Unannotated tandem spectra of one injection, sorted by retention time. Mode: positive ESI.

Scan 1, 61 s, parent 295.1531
- 84.0142,195
- 86.0667,286
- 102.0269,43
- 111.0174,104
- 120.0547,887
- 121.0585,97
- 123.0191,54
- 129.0302,69
- 131.0255,38
- 136.0380,1000
- 165.0331,120
- 166.0651,291
- 186.0695,41
- 231.0960,101

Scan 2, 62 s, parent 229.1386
- 69.0383,11
- 70.0329,366
- 71.0353,15
- 86.0666,400
- 116.0445,1000
- 117.0467,34
- 188.9901,10

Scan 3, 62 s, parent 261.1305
- 84.0144,1000
- 86.0666,562
- 102.0276,50
- 114.0290,57
- 130.0244,189
- 132.0770,214
- 142.0262,238
- 152.0842,77
- 159.0706,55
- 169.0644,135
- 197.1088,60
- 198.0939,317
- 199.0962,45
- 244.1054,82

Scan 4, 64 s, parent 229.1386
- 70.0335,427
- 72.0502,28
- 86.0671,512
- 87.0695,24
- 116.0444,1000
- 117.0490,16
- 158.0643,17
- 160.9992,23
- 182.9739,13

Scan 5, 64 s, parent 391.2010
- 86.0666,47
- 116.0437,107
- 156.0426,43
- 164.0855,189
- 212.1127,124
- 216.1074,47
- 229.1360,49
- 230.1224,1000
- 231.1257,111
- 248.1362,82
- 307.1541,347
- 309.1688,92
- 355.1771,249
- 373.1848,82

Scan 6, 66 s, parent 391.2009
- 86.0667,78
- 116.0450,79
- 164.0850,132
- 170.0589,101
- 212.1112,186
- 230.1232,1000
- 231.1257,86
- 248.1337,66
- 307.1558,383
- 308.1584,80
- 309.1693,198
- 337.1676,90
- 355.1782,373
- 373.1874,87

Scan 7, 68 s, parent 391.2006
- 98.9482,101
- 116.0440,114
- 128.0806,92
- 164.0889,164
- 170.0610,99
- 191.0020,106
- 209.0187,93
- 212.1110,215
- 230.1229,1000
- 231.1277,174
- 248.1347,95
- 307.1543,412
- 309.1693,108
- 355.1755,380

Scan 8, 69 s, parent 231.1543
- 70.0343,106
- 72.0489,1000
- 73.0522,24
- 74.0285,16
- 84.9970,18
- 86.0667,272
- 116.0446,221
- 117.0455,59
- 127.0634,16
- 132.0783,72
- 136.9664,16
- 154.9844,15
- 159.0724,15

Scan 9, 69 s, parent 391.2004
- 98.9477,243
- 152.9973,122
- 164.0863,167
- 168.9961,148
- 172.9907,191
- 189.0241,138
- 191.0050,239
- 209.0155,197
- 215.0064,175
- 230.1231,1000
- 233.0188,279
- 307.1526,399
- 355.1760,372
- 373.1866,173

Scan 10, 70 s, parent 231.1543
- 70.0319,55
- 72.0489,1000
- 86.0671,281
- 105.0413,44
- 116.0452,454
- 117.0433,38
- 120.9891,27
- 132.0775,56
- 140.9593,27
- 143.0151,27
- 155.9856,30
- 165.0201,31
- 187.0913,27

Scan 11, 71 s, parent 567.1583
- 215.0060,558
- 231.0360,271
- 233.0166,1000
- 251.0298,682
- 275.0330,350
- 287.0674,222
- 293.0427,271
- 329.0809,576
- 331.0596,250
- 347.0923,577
- 349.0698,407
- 373.0741,258
- 391.0841,686
- 392.0865,258

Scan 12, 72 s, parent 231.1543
- 70.0339,210
- 72.0488,1000
- 86.0663,385
- 114.0699,46
- 116.0436,542
- 229.0810,89

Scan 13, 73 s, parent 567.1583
- 209.0153,207
- 213.0264,331
- 215.0076,451
- 231.0377,277
- 233.0169,1000
- 251.0297,452
- 275.0295,315
- 287.0678,200
- 293.0410,312
- 329.0802,407
- 347.0909,480
- 349.0723,284
- 373.0703,257
- 391.0835,739

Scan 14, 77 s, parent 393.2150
- 150.0689,432
- 164.0856,181
- 194.0964,123
- 198.0954,285
- 210.0936,133
- 212.1092,274
- 216.1062,626
- 230.1226,1000
- 307.1551,399
- 309.1723,581
- 310.1737,136
- 339.1799,200
- 355.1791,259
- 357.1976,127

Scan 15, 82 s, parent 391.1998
- 102.0268,161
- 116.0439,119
- 132.0780,152
- 150.0673,143
- 164.0847,169
- 173.0716,154
- 212.1103,260
- 216.1049,249
- 230.1219,1000
- 231.1276,121
- 307.1555,522
- 309.1700,502
- 339.1855,127
- 355.1744,400

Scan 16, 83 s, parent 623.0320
- 289.9318,60
- 331.9445,105
- 351.9500,78
- 393.9648,184
- 413.9699,110
- 415.9662,120
- 455.9835,181
- 457.9778,58
- 475.9907,190
- 477.9853,368
- 540.0043,851
- 541.0059,97
- 558.0141,302
- 623.0318,1000

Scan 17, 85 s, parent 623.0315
- 289.9301,51
- 331.9433,91
- 351.9525,74
- 353.9459,45
- 393.9635,218
- 413.9699,119
- 415.9668,125
- 455.9833,149
- 475.9880,192
- 477.9853,324
- 540.0039,884
- 541.0058,88
- 558.0154,295
- 623.0320,1000

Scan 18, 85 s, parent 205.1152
- 91.0234,60
- 99.0658,49
- 106.0373,124
- 117.0315,295
- 118.0389,210
- 133.0499,48
- 143.0506,62
- 145.0539,110
- 159.0796,51
- 160.0901,494
- 161.0930,51
- 187.1030,1000
- 188.1076,202
- 205.1157,321

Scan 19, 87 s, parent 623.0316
- 289.9310,48
- 331.9435,97
- 351.9525,82
- 393.9638,188
- 413.9681,108
- 415.9651,108
- 455.9834,134
- 457.9796,51
- 475.9893,202
- 477.9863,300
- 540.0032,811
- 541.0079,88
- 558.0145,287
- 623.0317,1000

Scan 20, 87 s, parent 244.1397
- 83.0188,151
- 84.0198,42
- 84.0511,45
- 84.9310,24
- 84.9983,1000
- 101.0326,36
- 129.0752,36
- 144.0781,87
- 154.0531,28
- 162.0881,21
- 185.0604,119
- 187.0743,46
- 228.0618,37
- 244.1363,22

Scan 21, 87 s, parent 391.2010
- 116.0436,88
- 150.0676,214
- 164.0855,175
- 198.0917,73
- 210.0917,80
- 212.1116,167
- 216.1030,269
- 230.1223,1000
- 231.1259,119
- 307.1550,409
- 308.1561,110
- 309.1692,184
- 355.1769,350
- 373.1895,137

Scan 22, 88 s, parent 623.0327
- 289.9302,104
- 331.9443,149
- 351.9506,114
- 393.9636,285
- 413.9704,189
- 415.9666,154
- 455.9822,225
- 457.9794,99
- 475.9895,286
- 477.9854,391
- 540.0039,1000
- 541.0059,117
- 558.0161,359
- 623.0319,822

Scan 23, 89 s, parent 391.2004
- 86.0663,93
- 116.0437,96
- 150.0691,113
- 170.0589,110
- 198.0924,104
- 212.1087,222
- 216.1079,163
- 229.1395,100
- 230.1228,1000
- 307.1530,401
- 309.1679,313
- 339.1866,108
- 355.1758,320
- 357.1944,115

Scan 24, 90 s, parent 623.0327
- 289.9297,49
- 331.9440,76
- 351.9509,59
- 393.9630,129
- 413.9688,87
- 415.9660,116
- 455.9808,145
- 457.9794,49
- 475.9893,147
- 477.9848,284
- 540.0037,756
- 541.0059,90
- 558.0150,213
- 623.0315,1000

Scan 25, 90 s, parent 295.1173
- 84.0141,129
- 91.0249,122
- 119.0234,178
- 120.0552,882
- 121.0587,65
- 130.0370,55
- 131.0247,82
- 136.0515,1000
- 146.0365,56
- 147.0363,54
- 166.0656,98
- 186.0728,141
- 189.0535,88
- 232.0811,96

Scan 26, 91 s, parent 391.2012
- 128.0809,94
- 150.0666,143
- 164.0837,153
- 168.0836,95
- 212.1097,199
- 216.1072,194
- 229.1403,114
- 230.1225,1000
- 231.1244,86
- 248.1290,65
- 307.1542,397
- 309.1687,94
- 355.1758,267
- 373.1887,95

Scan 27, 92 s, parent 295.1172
- 84.0146,176
- 86.0664,57
- 91.0238,98
- 103.0255,65
- 119.0227,141
- 120.0550,690
- 121.0595,43
- 130.0266,53
- 131.0241,90
- 136.0517,1000
- 137.0537,95
- 166.0644,89
- 186.0715,136
- 232.0830,83

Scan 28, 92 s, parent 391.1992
- 116.0434,163
- 150.0680,135
- 164.0864,104
- 210.0948,73
- 212.1084,121
- 215.1260,57
- 216.1061,122
- 230.1220,1000
- 231.1245,87
- 307.1536,410
- 308.1562,84
- 309.1703,129
- 337.1656,64
- 355.1774,196

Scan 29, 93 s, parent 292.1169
- 84.0154,73
- 91.0255,163
- 103.0262,117
- 118.0389,109
- 120.0539,352
- 130.0404,75
- 132.0575,125
- 136.0518,391
- 144.0566,150
- 146.0364,493
- 147.0392,117
- 159.0697,141
- 188.0509,1000
- 189.0544,109

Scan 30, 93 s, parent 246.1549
- 83.0176,11
- 84.0161,17
- 84.9987,1000
- 86.0021,56
- 120.0571,12
- 129.0527,19
- 144.0781,68
- 145.0811,19
- 154.0521,11
- 157.0440,16
- 158.0427,11
- 187.0763,132
- 188.0787,10
- 246.1551,143

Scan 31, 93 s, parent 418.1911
- 136.9993,499
- 138.0023,38
- 146.1398,14
- 194.0623,1000
- 195.0656,115
- 203.0861,15
- 208.0784,116
- 209.0835,13
- 265.1396,53
- 282.1667,164
- 283.1736,23
- 400.1779,24
- 401.1675,14
- 418.1910,303

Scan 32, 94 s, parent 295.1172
- 84.0138,157
- 91.0260,182
- 119.0247,151
- 120.0555,1000
- 121.0577,125
- 130.0255,113
- 131.0242,77
- 136.0515,945
- 149.0385,98
- 166.0640,129
- 186.0724,176
- 188.0509,111
- 232.0794,132
- 278.0926,74

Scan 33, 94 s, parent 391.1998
- 98.0706,86
- 116.0431,94
- 164.0873,187
- 194.0981,128
- 212.1095,143
- 216.1045,153
- 229.1356,173
- 230.1225,1000
- 231.1246,185
- 242.0858,102
- 248.1305,89
- 307.1558,445
- 309.1684,178
- 355.1745,250

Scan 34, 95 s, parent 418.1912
- 112.0855,17
- 136.9993,481
- 138.0027,35
- 194.0623,1000
- 195.0659,108
- 208.0789,116
- 209.0812,12
- 211.0898,11
- 265.1410,89
- 266.1448,12
- 282.1692,168
- 283.1722,20
- 401.1653,13
- 418.1907,264

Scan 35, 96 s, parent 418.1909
- 112.0856,14
- 136.9994,502
- 138.0029,44
- 194.0624,1000
- 195.0660,115
- 208.0792,107
- 209.0824,15
- 211.0904,13
- 265.1408,78
- 266.1438,13
- 282.1685,159
- 283.1710,26
- 400.1799,13
- 418.1909,269

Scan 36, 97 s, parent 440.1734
- 72.0519,21
- 129.0381,22
- 137.0029,22
- 158.9837,90
- 159.9901,20
- 168.1270,118
- 171.0537,23
- 268.2025,20
- 304.1516,1000
- 305.1569,179
- 440.1734,721

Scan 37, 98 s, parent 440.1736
- 158.9836,80
- 168.1262,81
- 194.0627,22
- 241.0768,14
- 304.1509,1000
- 305.1537,162
- 306.1548,37
- 440.1727,711

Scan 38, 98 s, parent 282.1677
- 72.0481,75
- 84.0509,52
- 112.0840,163
- 133.0756,44
- 136.9998,1000
- 149.0004,54
- 151.0588,53
- 178.0689,41
- 182.0230,57
- 194.0639,431
- 195.0681,46
- 208.0791,172
- 265.1363,159

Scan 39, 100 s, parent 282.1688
- 72.0498,41
- 109.0753,46
- 112.0852,74
- 137.0008,1000
- 137.9996,49
- 147.0963,41
- 158.0285,47
- 182.0262,148
- 194.0630,368
- 195.0653,61
- 208.0778,226
- 224.0777,51
- 265.1401,150
- 282.1701,168

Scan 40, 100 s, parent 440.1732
- 84.0157,16
- 158.9829,94
- 168.1245,80
- 194.0617,16
- 304.1505,1000
- 305.1556,167
- 306.1575,26
- 440.1738,708

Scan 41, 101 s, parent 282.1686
- 84.0512,37
- 112.0855,50
- 121.0408,49
- 136.9997,1000
- 137.9992,43
- 146.1474,35
- 152.9966,38
- 164.0115,45
- 182.0261,228
- 194.0623,277
- 208.0784,137
- 225.1062,45
- 265.1389,156
- 282.1713,58

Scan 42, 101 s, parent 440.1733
- 116.0461,17
- 158.9828,59
- 160.0740,17
- 168.1244,81
- 169.1330,21
- 194.0613,27
- 215.1238,16
- 304.1521,1000
- 305.1545,165
- 311.1111,15
- 354.1423,16
- 440.1727,678

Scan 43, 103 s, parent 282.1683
- 72.0485,79
- 84.0521,48
- 110.0430,48
- 112.0850,90
- 129.1130,53
- 136.9990,1000
- 138.0042,66
- 154.0288,42
- 164.0125,94
- 182.0266,239
- 194.0607,258
- 208.0788,338
- 224.0725,52
- 265.1421,93

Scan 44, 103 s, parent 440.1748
- 158.9831,49
- 168.1271,104
- 288.0257,32
- 304.1517,1000
- 305.1537,158
- 338.1307,21
- 440.1739,820

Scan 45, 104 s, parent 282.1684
- 112.0849,116
- 125.0034,53
- 133.0750,51
- 136.9992,1000
- 138.0018,72
- 148.9993,68
- 152.0113,53
- 152.0321,51
- 164.0111,152
- 182.0255,208
- 194.0625,374
- 208.0813,103
- 265.1445,158
- 282.1683,112

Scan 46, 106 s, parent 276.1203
- 110.0448,59
- 118.0422,65
- 119.0594,57
- 121.0377,69
- 129.0471,52
- 130.0411,100
- 142.0415,79
- 146.0367,409
- 148.9997,70
- 149.0363,62
- 150.9806,56
- 159.0710,192
- 188.0510,1000
- 189.0549,104

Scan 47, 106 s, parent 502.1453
- 86.0678,71
- 174.9453,56
- 192.9598,94
- 199.1630,52
- 310.9715,65
- 320.1149,278
- 328.9799,59
- 346.1034,54
- 440.1704,77
- 456.1381,1000
- 457.1450,250
- 458.1560,57
- 474.1483,86
- 502.1454,79

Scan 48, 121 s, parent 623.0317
- 289.9316,53
- 331.9441,96
- 351.9526,72
- 393.9633,160
- 413.9699,104
- 415.9654,99
- 455.9815,145
- 457.9785,53
- 475.9873,173
- 477.9863,317
- 540.0034,789
- 541.0053,96
- 558.0137,271
- 623.0321,1000

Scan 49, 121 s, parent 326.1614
- 86.0672,26
- 109.0382,21
- 110.0449,82
- 130.9745,23
- 153.0018,22
- 209.0702,24
- 253.1399,52
- 262.1404,122
- 263.1429,35
- 265.1423,41
- 267.1206,35
- 280.1521,1000
- 281.1530,100
- 326.1610,131

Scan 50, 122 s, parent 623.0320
- 289.9293,73
- 331.9439,106
- 351.9512,51
- 393.9637,187
- 413.9705,144
- 415.9667,132
- 455.9817,164
- 457.9798,68
- 475.9881,188
- 477.9847,322
- 540.0041,997
- 541.0081,117
- 558.0148,304
- 623.0308,1000

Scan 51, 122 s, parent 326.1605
- 83.0300,19
- 95.0349,24
- 110.0450,101
- 111.0301,17
- 229.1350,18
- 247.1293,30
- 253.1427,54
- 262.1384,89
- 263.1419,29
- 265.1405,86
- 267.1137,43
- 280.1527,1000
- 281.1538,181
- 326.1599,163

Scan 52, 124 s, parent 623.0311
- 289.9290,63
- 331.9434,97
- 351.9507,66
- 393.9630,161
- 395.9582,45
- 413.9703,88
- 415.9663,104
- 455.9830,159
- 475.9892,183
- 477.9852,316
- 540.0035,802
- 541.0052,80
- 558.0142,251
- 623.0327,1000

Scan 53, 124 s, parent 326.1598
- 70.0335,21
- 71.0526,23
- 95.0327,38
- 110.0440,103
- 139.9813,19
- 153.0434,23
- 188.0838,22
- 209.0722,36
- 253.1393,85
- 262.1402,126
- 265.1380,62
- 280.1527,1000
- 281.1547,207
- 326.1593,215

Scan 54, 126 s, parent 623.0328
- 289.9321,67
- 331.9435,120
- 351.9499,67
- 393.9634,171
- 413.9697,108
- 415.9671,116
- 455.9809,187
- 457.9798,49
- 475.9890,190
- 477.9853,299
- 540.0044,844
- 541.0065,99
- 558.0148,287
- 623.0322,1000

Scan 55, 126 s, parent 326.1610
- 70.0326,29
- 95.0337,28
- 110.0446,145
- 111.0509,24
- 120.0538,22
- 209.0726,29
- 236.1563,27
- 253.1388,92
- 262.1386,103
- 265.1428,55
- 280.1523,1000
- 281.1530,165
- 282.1701,35
- 326.1605,173

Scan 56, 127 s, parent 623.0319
- 289.9306,68
- 331.9451,107
- 351.9520,84
- 393.9629,171
- 413.9687,83
- 415.9666,107
- 455.9808,169
- 457.9794,46
- 475.9872,176
- 477.9843,337
- 540.0040,815
- 541.0060,112
- 558.0145,243
- 623.0314,1000

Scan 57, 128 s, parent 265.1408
- 72.0492,148
- 93.0406,35
- 103.0278,36
- 107.0184,43
- 116.0435,150
- 120.0549,1000
- 121.0584,99
- 149.0532,49
- 166.0661,126
- 259.1113,37

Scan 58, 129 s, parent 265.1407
- 70.0339,23
- 72.0491,312
- 103.0263,47
- 105.0432,19
- 116.0456,54
- 117.0467,20
- 120.0547,1000
- 121.0581,67
- 131.0219,19
- 151.0604,30
- 166.0659,126
- 167.0731,21

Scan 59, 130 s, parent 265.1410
- 72.0489,466
- 73.0515,39
- 103.0265,58
- 110.0456,12
- 116.0451,57
- 120.0549,1000
- 121.0577,74
- 129.0757,11
- 131.0255,23
- 136.0368,12
- 146.0392,12
- 149.0371,20
- 166.0646,201
- 167.0587,12

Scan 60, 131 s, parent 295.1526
- 91.0242,139
- 92.0286,17
- 109.0379,18
- 118.0396,49
- 119.0230,133
- 120.0237,29
- 122.0903,18
- 136.0516,1000
- 137.0203,20
- 137.0547,84
- 151.0995,27
- 166.0714,17
- 177.1205,18
- 295.1569,20

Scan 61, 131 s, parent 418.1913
- 72.0502,23
- 136.9995,452
- 138.0028,43
- 143.0961,29
- 157.1116,30
- 162.0546,28
- 194.0624,1000
- 195.0645,121
- 208.0785,77
- 229.1006,28
- 265.1408,82
- 282.1691,233
- 283.1743,25
- 418.1915,280

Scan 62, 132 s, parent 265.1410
- 70.0330,23
- 72.0491,404
- 84.9982,12
- 93.0401,17
- 103.0267,99
- 116.0439,65
- 117.0488,12
- 120.0551,1000
- 121.0588,80
- 131.0261,19
- 132.0265,13
- 146.0349,17
- 156.0552,17
- 166.0648,153

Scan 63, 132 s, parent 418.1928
- 86.0660,33
- 136.9998,533
- 162.0535,33
- 171.0894,31
- 183.0911,34
- 194.0629,1000
- 195.0657,75
- 201.1104,47
- 208.0804,120
- 229.1038,36
- 265.1427,94
- 282.1674,148
- 283.1712,61
- 418.1914,301

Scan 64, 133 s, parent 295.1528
- 91.0252,163
- 110.0444,40
- 119.0244,132
- 120.0252,40
- 124.0534,37
- 132.0540,34
- 135.0675,34
- 136.0512,1000
- 137.0539,67
- 151.0967,70
- 159.0764,40
- 177.1194,94
- 181.1176,37

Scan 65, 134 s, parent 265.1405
- 70.0329,66
- 72.0489,205
- 103.0264,111
- 110.0433,40
- 116.0437,177
- 120.0551,1000
- 121.0574,57
- 122.0495,21
- 131.0223,22
- 146.0357,24
- 149.0381,36
- 151.1010,19
- 153.0803,66
- 166.0648,41

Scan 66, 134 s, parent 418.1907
- 86.0661,68
- 136.9986,405
- 138.0043,53
- 148.0383,30
- 171.0909,25
- 194.0623,1000
- 195.0650,132
- 201.1073,29
- 208.0793,75
- 211.0899,25
- 247.1143,26
- 265.1383,60
- 282.1691,214
- 418.1909,255

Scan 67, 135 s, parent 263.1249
- 70.0332,54
- 72.0495,50
- 93.0392,31
- 103.0261,116
- 110.0416,29
- 116.0449,251
- 117.0478,17
- 120.0550,1000
- 121.0568,79
- 130.0396,29
- 171.0486,17
- 184.0895,24
- 261.1246,20
- 263.1210,38

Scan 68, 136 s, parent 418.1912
- 86.0661,34
- 113.0452,26
- 127.0648,27
- 136.9997,513
- 173.1072,29
- 194.0623,1000
- 195.0660,111
- 196.0698,25
- 208.0790,89
- 265.1436,52
- 266.1428,25
- 282.1679,128
- 283.1714,31
- 418.1885,300

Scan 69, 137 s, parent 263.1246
- 70.0328,91
- 72.0470,18
- 93.0409,25
- 103.0272,102
- 110.0422,17
- 116.0436,309
- 120.0096,23
- 120.0549,1000
- 121.0601,69
- 123.0552,16
- 130.0385,16
- 197.0881,28
- 225.0871,24
- 244.1247,17

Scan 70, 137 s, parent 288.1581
- 129.0448,107
- 129.0774,38
- 144.0563,111
- 156.0585,1000
- 157.0616,106
- 167.0504,47
- 168.0596,380
- 169.0602,105
- 183.0720,812
- 184.0766,68
- 185.0862,75
- 229.0804,478
- 230.0821,68
- 286.1644,37

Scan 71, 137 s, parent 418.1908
- 86.0642,23
- 116.0476,26
- 136.9990,436
- 138.0043,34
- 143.0962,34
- 194.0619,1000
- 195.0663,126
- 201.1048,32
- 208.0789,133
- 229.1379,24
- 265.1420,46
- 282.1673,163
- 283.1677,30
- 418.1901,308

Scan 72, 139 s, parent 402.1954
- 121.0028,204
- 136.9995,424
- 138.0029,30
- 178.0662,271
- 179.0699,32
- 192.0825,116
- 194.0623,1000
- 195.0653,102
- 208.0788,29
- 249.1436,45
- 265.1419,35
- 266.1720,128
- 282.1672,55
- 402.1951,311

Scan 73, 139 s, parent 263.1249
- 70.0333,29
- 86.0668,14
- 93.0402,22
- 103.0264,119
- 116.0438,220
- 117.0471,20
- 120.0549,1000
- 121.0581,77
- 123.0168,18
- 125.0332,16
- 130.0390,14
- 155.0929,12
- 157.0528,17
- 169.0555,15

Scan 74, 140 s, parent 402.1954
- 121.0028,419
- 136.9993,563
- 138.0025,42
- 178.0659,790
- 179.0692,95
- 192.0827,110
- 194.0621,1000
- 195.0655,118
- 208.0787,83
- 249.1447,67
- 265.1416,55
- 266.1727,142
- 282.1684,80
- 402.1949,359

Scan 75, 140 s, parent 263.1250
- 70.0333,91
- 91.0245,13
- 93.0416,26
- 95.0199,12
- 103.0269,112
- 104.0292,13
- 110.0437,12
- 116.0446,255
- 117.0495,14
- 118.0398,13
- 120.0551,1000
- 121.0574,66
- 188.1240,12
- 263.1229,16

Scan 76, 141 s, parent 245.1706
- 84.0132,453
- 84.0510,79
- 86.0668,1000
- 87.0696,98
- 129.0419,131
- 129.0753,60
- 130.0425,66
- 132.0759,118
- 142.1009,60
- 147.0911,85
- 182.1349,99
- 197.1113,110
- 210.1312,66
- 226.1183,63

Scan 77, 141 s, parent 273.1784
- 70.0329,253
- 99.0517,145
- 110.0420,143
- 112.0605,325
- 115.0595,206
- 116.0439,887
- 116.0808,168
- 130.0743,257
- 158.0706,1000
- 175.0977,901
- 213.1439,181
- 214.1266,519
- 256.1482,178
- 273.1803,487

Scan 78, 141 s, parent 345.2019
- 72.0491,122
- 86.0654,310
- 87.0264,150
- 127.0617,605
- 132.0755,120
- 141.0791,518
- 152.0472,173
- 169.0757,539
- 183.0934,127
- 185.0774,94
- 186.1045,1000
- 193.1151,117
- 200.1221,91
- 201.1066,214

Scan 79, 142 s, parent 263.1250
- 70.0332,70
- 86.0680,13
- 91.0256,10
- 93.0419,17
- 103.0268,124
- 104.0304,11
- 116.0447,250
- 117.0446,11
- 120.0548,1000
- 121.0585,80
- 130.0399,10
- 263.1255,11

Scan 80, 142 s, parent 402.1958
- 86.0673,124
- 110.0450,94
- 121.0023,515
- 129.0775,198
- 136.9990,493
- 178.0660,887
- 194.0624,1000
- 195.0656,118
- 265.1387,100
- 266.1718,198
- 282.1674,99
- 297.1152,186
- 356.1925,98
- 402.1953,577

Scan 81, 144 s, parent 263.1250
- 70.0339,66
- 91.0257,17
- 93.0404,33
- 103.0267,121
- 116.0443,319
- 120.0551,1000
- 121.0583,60
- 138.1051,37
- 166.1012,67
- 182.1333,43
- 184.1137,145
- 185.1169,20
- 208.1166,26
- 226.1266,26

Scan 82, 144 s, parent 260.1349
- 81.0414,102
- 97.0723,120
- 103.0258,135
- 116.0439,232
- 120.0552,1000
- 121.0748,106
- 125.0703,121
- 166.1009,194
- 182.1337,106
- 184.1143,438
- 196.1141,220
- 201.0478,184
- 208.1140,85
- 226.1286,103

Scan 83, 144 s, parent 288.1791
- 70.0325,130
- 72.0489,326
- 84.0491,98
- 86.0667,206
- 93.0415,111
- 110.0460,121
- 120.0537,97
- 127.0087,211
- 128.0826,213
- 129.0773,1000
- 130.0740,83
- 143.0941,99
- 169.1126,80
- 186.0860,84

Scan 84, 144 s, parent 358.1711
- 86.0671,166
- 116.0436,81
- 125.9993,79
- 127.0072,590
- 153.0256,131
- 185.0782,716
- 186.0855,241
- 209.0928,1000
- 210.0929,131
- 215.1217,87
- 237.0891,350
- 238.0921,88
- 255.1015,590
- 314.1790,376

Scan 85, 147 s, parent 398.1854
- 70.0325,40
- 86.0661,51
- 110.0437,96
- 184.0529,91
- 316.1546,153
- 317.1442,52
- 319.1517,39
- 334.1664,375
- 335.1671,81
- 337.1642,46
- 352.1775,1000
- 353.1796,143
- 354.1905,57
- 398.1846,427

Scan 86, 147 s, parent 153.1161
- 81.0146,102
- 82.0194,26
- 83.0288,56
- 95.0319,129
- 96.0394,1000
- 97.0420,57
- 109.0493,170
- 110.0573,59
- 153.1161,747

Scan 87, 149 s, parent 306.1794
- 118.0240,243
- 120.0549,112
- 132.0413,224
- 132.0541,164
- 146.0367,316
- 159.0684,129
- 188.0517,1000
- 205.0794,108
- 210.1302,553
- 228.1424,839
- 229.1456,134
- 246.1551,682
- 252.1450,164
- 306.1788,123

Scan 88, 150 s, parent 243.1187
- 84.0139,1000
- 84.0502,32
- 85.0192,26
- 86.0664,691
- 87.0692,34
- 105.0402,29
- 110.0437,48
- 130.0266,35
- 132.0771,265
- 139.0976,51
- 176.9592,31
- 197.1112,118
- 198.1100,33
- 241.1324,66

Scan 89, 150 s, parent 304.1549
- 72.0490,128
- 86.0664,59
- 118.0238,50
- 130.0401,73
- 132.0555,119
- 144.0577,160
- 146.0369,338
- 147.0417,53
- 159.0694,298
- 170.0388,126
- 179.0124,68
- 188.0515,1000
- 189.0539,89
- 205.0780,102

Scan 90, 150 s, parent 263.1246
- 70.0326,70
- 86.0668,16
- 91.0245,10
- 93.0406,21
- 103.0264,108
- 104.0302,13
- 116.0440,255
- 117.0461,20
- 120.0551,1000
- 121.0578,70
- 129.0765,14
- 137.0208,18

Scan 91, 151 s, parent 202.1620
- 72.9957,94
- 81.0408,65
- 86.0663,53
- 91.0259,47
- 93.0416,45
- 95.0564,34
- 99.0159,41
- 101.0312,218
- 140.0791,36
- 140.9368,37
- 142.0423,37
- 143.0829,1000
- 144.0903,100
- 159.0539,38

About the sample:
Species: Ramaria araiospora var. araiospora
Instrument: impact HD
Study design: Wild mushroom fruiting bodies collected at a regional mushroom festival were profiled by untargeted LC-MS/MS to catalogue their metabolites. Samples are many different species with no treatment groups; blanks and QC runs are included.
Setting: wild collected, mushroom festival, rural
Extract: methanol
Material: mushroom fruiting body tissue
Title: Mount Pisgah Mushrooms 2019 Samples
